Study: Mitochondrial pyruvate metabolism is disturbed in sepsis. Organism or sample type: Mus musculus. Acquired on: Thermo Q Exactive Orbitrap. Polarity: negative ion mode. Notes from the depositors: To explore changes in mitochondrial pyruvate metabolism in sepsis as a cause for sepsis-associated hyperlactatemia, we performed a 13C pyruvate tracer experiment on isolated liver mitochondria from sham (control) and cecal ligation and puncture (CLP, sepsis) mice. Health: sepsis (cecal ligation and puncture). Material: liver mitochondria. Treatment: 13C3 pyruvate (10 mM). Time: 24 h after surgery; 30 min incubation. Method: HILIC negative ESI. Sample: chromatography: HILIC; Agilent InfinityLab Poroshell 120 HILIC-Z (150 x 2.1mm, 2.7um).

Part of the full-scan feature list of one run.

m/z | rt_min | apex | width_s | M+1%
228.087 | 18.44 | 4.8e5 | 75 | -
116.928 | 18.47 | 1.3e7 | 3 | -
147.030 | 18.49 | 1.2e6 | 10 | -
130.944 | 18.52 | 1.1e7 | 3 | -
426.020 | 18.57 | 5.3e5 | 26 | -
130.944 | 18.59 | 1.1e7 | 5 | -
147.030 | 18.60 | 1.2e6 | 7 | -
141.017 | 18.62 | 1.5e7 | 2 | -
113.022 | 18.64 | 1.0e6 | 189 | -
154.051 | 18.66 | 9.1e5 | 40 | -
230.139 | 18.67 | 6.2e5 | 65 | -
147.030 | 18.68 | 1.2e6 | 2 | -
186.973 | 18.69 | 5.8e5 | 169 | -
272.070 | 18.74 | 5.7e5 | 33 | -
147.030 | 18.75 | 1.2e6 | 5 | -
116.928 | 18.76 | 1.3e7 | 3 | -
147.030 | 18.80 | 1.2e6 | 4 | -
141.017 | 18.92 | 1.5e7 | 3 | -
130.944 | 18.97 | 1.2e7 | 6 | -
147.030 | 18.97 | 1.2e6 | 8 | -
212.092 | 18.97 | 1.0e6 | 136 | -
116.928 | 19.05 | 1.5e7 | 21 | -
260.149 | 19.06 | 1.1e6 | 70 | 14
130.944 | 19.07 | 1.2e7 | 3 | -
90.019 | 19.07 | 6.8e6 | 123 | -
147.030 | 19.07 | 1.2e6 | 3 | -
178.087 | 19.09 | 1.3e6 | 48 | -
296.185 | 19.12 | 5.7e5 | 87 | 20
130.944 | 19.18 | 1.1e7 | 8 | -
147.030 | 19.20 | 1.2e6 | 3 | -
492.131 | 19.20 | 6.8e5 | 26 | -
116.928 | 19.27 | 1.3e7 | 3 | -
169.017 | 19.27 | 1.4e6 | 261 | -
147.030 | 19.27 | 1.3e6 | 3 | -
99.081 | 19.27 | 1.1e6 | 42 | -
130.944 | 19.31 | 1.2e7 | 6 | 1
147.030 | 19.31 | 1.2e6 | 6 | -
130.944 | 19.39 | 1.2e7 | 3 | -
171.066 | 19.39 | 3.7e6 | 34 | -
163.040 | 19.40 | 2.1e6 | 32 | 10
239.139 | 19.40 | 1.1e6 | 41 | -
169.062 | 19.40 | 9.3e5 | 26 | -
240.087 | 19.40 | 6.1e5 | 40 | -
282.133 | 19.40 | 4.9e5 | 41 | -
147.030 | 19.43 | 1.3e6 | 6 | -
285.180 | 19.47 | 4.9e5 | 54 | -
141.017 | 19.56 | 1.5e7 | 6 | -
172.098 | 19.56 | 4.4e6 | 143 | 8
116.928 | 19.57 | 1.3e7 | 7 | -
147.030 | 19.57 | 1.4e6 | 8 | -
286.237 | 19.59 | 7.8e5 | 62 | -
116.928 | 19.62 | 1.4e7 | 6 | -
130.944 | 19.62 | 1.1e7 | 9 | -
263.139 | 19.65 | 4.8e5 | 22 | -
187.097 | 19.66 | 5.1e6 | 34 | 11
272.070 | 19.66 | 7.7e5 | 20 | -
113.097 | 19.68 | 1.1e7 | 17 | -
203.128 | 19.69 | 6.8e5 | 81 | -
116.928 | 19.70 | 1.3e7 | 6 | -
151.076 | 19.70 | 5.5e5 | 22 | -
222.149 | 19.70 | 5.3e5 | 92 | -
108.996 | 19.71 | 1.4e6 | 163 | -
147.030 | 19.71 | 1.3e6 | 2 | -
579.027 | 19.71 | 8.0e5 | 20 | 20
686.140 | 19.72 | 1.4e6 | 26 | 25
135.045 | 19.76 | 1.1e7 | 23 | 9
87.009 | 19.77 | 5.4e6 | 123 | -
147.030 | 19.77 | 1.4e6 | 3 | -
116.928 | 19.78 | 1.4e7 | 9 | -
130.944 | 19.78 | 1.2e7 | 8 | -
114.100 | 19.78 | 1.0e6 | 36 | -
147.030 | 19.82 | 1.3e6 | 4 | -
195.100 | 19.82 | 5.1e5 | 34 | -
147.030 | 19.87 | 1.4e6 | 6 | -
250.107 | 19.92 | 3.6e6 | 39 | 14
171.102 | 19.96 | 3.8e6 | 42 | -
130.944 | 20.02 | 1.2e7 | 16 | -
125.097 | 20.09 | 9.3e5 | 84 | -
147.030 | 20.10 | 1.4e6 | 6 | -
141.017 | 20.13 | 1.5e7 | 6 | -
116.928 | 20.13 | 1.3e7 | 8 | -
130.944 | 20.13 | 1.2e7 | 9 | -
115.040 | 20.13 | 4.6e6 | 123 | -
214.108 | 20.13 | 2.5e6 | 52 | -
169.087 | 20.13 | 1.4e6 | 102 | -
147.041 | 20.13 | 1.1e6 | 30 | -
154.124 | 20.18 | 8.9e5 | 30 | -
256.227 | 20.18 | 7.7e5 | 40 | -
141.017 | 20.26 | 1.3e7 | 6 | -
116.928 | 20.26 | 1.1e7 | 2 | -
116.928 | 20.29 | 1.2e7 | 2 | -
189.076 | 20.33 | 5.9e5 | 36 | -
200.129 | 20.36 | 4.2e6 | 32 | 10
141.017 | 20.37 | 1.4e7 | 8 | -
116.928 | 20.37 | 1.3e7 | 9 | -
147.030 | 20.38 | 1.4e6 | 10 | -
130.944 | 20.40 | 1.2e7 | 6 | -
159.102 | 20.46 | 1.3e7 | 11 | -
116.928 | 20.47 | 1.1e7 | 3 | -
147.030 | 20.49 | 1.6e6 | 6 | -
303.137 | 20.52 | 6.6e5 | 17 | -
116.928 | 20.52 | 1.2e7 | 4 | -
141.017 | 20.55 | 1.2e7 | 2 | -
130.944 | 20.56 | 1.1e7 | 8 | 1
272.113 | 20.56 | 1.0e6 | 82 | -
621.037 | 20.56 | 6.8e5 | 39 | -
88.988 | 20.63 | 8.3e5 | 46 | -
784.147 | 20.64 | 4.6e6 | 19 | 29
116.928 | 20.67 | 1.2e7 | 3 | -
638.030 | 20.67 | 4.8e6 | 18 | -
182.118 | 20.68 | 6.1e6 | 43 | 11
318.510 | 20.68 | 8.8e5 | 16 | -
141.017 | 20.69 | 1.1e7 | 12 | -
191.019 | 20.69 | 2.3e6 | 25 | -
505.988 | 20.70 | 4.9e5 | 36 | -
660.011 | 20.72 | 5.1e5 | 18 | -
806.129 | 20.72 | 4.8e5 | 21 | -
142.123 | 20.76 | 6.6e6 | 6 | -
639.034 | 20.76 | 7.9e5 | 17 | -
277.154 | 20.77 | 2.1e6 | 21 | -
241.105 | 20.80 | 1.3e6 | 25 | -
295.201 | 20.80 | 7.6e5 | 29 | -
142.123 | 20.82 | 8.7e6 | 4 | -
142.123 | 20.86 | 1.1e7 | 2 | -
141.017 | 20.86 | 9.7e6 | 2 | -
184.097 | 20.88 | 3.2e6 | 32 | -
168.103 | 20.88 | 7.7e5 | 57 | -
279.206 | 20.91 | 3.2e6 | 27 | -
730.157 | 20.91 | 8.4e5 | 16 | 24
339.226 | 20.92 | 1.9e6 | 27 | 21
143.127 | 20.93 | 1.2e6 | 24 | -
280.210 | 20.94 | 6.2e5 | 27 | -
168.066 | 20.95 | 1.1e6 | 67 | -
186.113 | 20.96 | 7.1e6 | 34 | -
130.944 | 20.97 | 1.2e7 | 12 | -
256.118 | 20.97 | 2.1e6 | 135 | -
122.061 | 20.99 | 7.3e5 | 55 | -
253.118 | 21.00 | 5.9e5 | 23 | -
137.084 | 21.00 | 5.7e5 | 27 | -
424.153 | 21.03 | 9.0e5 | 15 | -
187.116 | 21.05 | 7.5e5 | 30 | -
744.082 | 21.06 | 1.3e6 | 18 | -
253.191 | 21.07 | 6.5e5 | 33 | -
313.211 | 21.08 | 1.5e6 | 35 | 19
141.017 | 21.09 | 1.1e7 | 49 | -
185.027 | 21.09 | 4.8e6 | 30 | -
144.103 | 21.09 | 8.7e5 | 118 | -
213.168 | 21.09 | 4.8e5 | 32 | -
130.944 | 21.10 | 1.3e7 | 10 | -
147.030 | 21.10 | 1.3e6 | 53 | -
302.196 | 21.10 | 6.7e5 | 40 | -
371.536 | 21.12 | 8.8e5 | 8 | -
187.061 | 21.14 | 1.1e6 | 59 | -
212.165 | 21.18 | 3.8e6 | 36 | -
272.185 | 21.21 | 1.8e6 | 35 | -
130.944 | 21.25 | 1.3e7 | 3 | -
243.123 | 21.25 | 7.7e5 | 24 | -
326.195 | 21.26 | 1.1e6 | 30 | -
312.180 | 21.26 | 8.4e5 | 24 | -
245.138 | 21.26 | 4.9e5 | 32 | -
352.156 | 21.28 | 1.6e6 | 31 | -
227.128 | 21.29 | 2.2e6 | 21 | -
252.123 | 21.32 | 1.4e6 | 36 | -
286.237 | 21.33 | 2.0e6 | 32 | -
113.097 | 21.34 | 8.3e6 | 22 | -
239.089 | 21.34 | 8.7e5 | 19 | -
215.092 | 21.34 | 5.3e5 | 21 | -
246.134 | 21.37 | 8.5e5 | 20 | -
271.154 | 21.37 | 6.3e5 | 42 | -
130.944 | 21.38 | 1.4e7 | 6 | -
116.928 | 21.38 | 1.3e7 | 141 | -
100.933 | 21.38 | 9.3e6 | 282 | -
115.040 | 21.38 | 5.0e6 | 217 | -
143.071 | 21.38 | 2.7e6 | 28 | 8
114.100 | 21.38 | 6.6e5 | 20 | -
214.144 | 21.41 | 2.1e6 | 23 | 12
210.149 | 21.42 | 1.1e7 | 25 | 14
87.009 | 21.43 | 6.4e6 | 231 | -
90.019 | 21.43 | 6.4e6 | 180 | -
75.009 | 21.43 | 2.4e6 | 356 | -
130.944 | 21.44 | 1.4e7 | 4 | -
155.071 | 21.44 | 4.1e6 | 275 | -
214.108 | 21.47 | 2.3e6 | 35 | -
244.118 | 21.47 | 1.2e6 | 31 | -
269.113 | 21.49 | 6.2e5 | 26 | -
244.154 | 21.52 | 1.1e7 | 21 | 14
130.087 | 21.53 | 6.2e5 | 58 | -
174.077 | 21.56 | 6.1e5 | 20 | -
298.237 | 21.57 | 6.2e5 | 24 | -
298.128 | 21.63 | 7.2e5 | 35 | -
464.104 | 21.64 | 5.7e5 | 83 | -
821.182 | 21.68 | 8.6e5 | 12 | 24
130.944 | 21.70 | 1.4e7 | 8 | -
173.082 | 21.70 | 3.1e6 | 26 | 8
153.056 | 21.70 | 2.2e6 | 90 | -
128.108 | 21.70 | 2.0e6 | 21 | -
216.123 | 21.70 | 1.3e6 | 18 | 11
242.103 | 21.70 | 8.1e5 | 67 | -
395.147 | 21.73 | 6.7e5 | 85 | -
130.944 | 21.75 | 1.2e7 | 5 | -
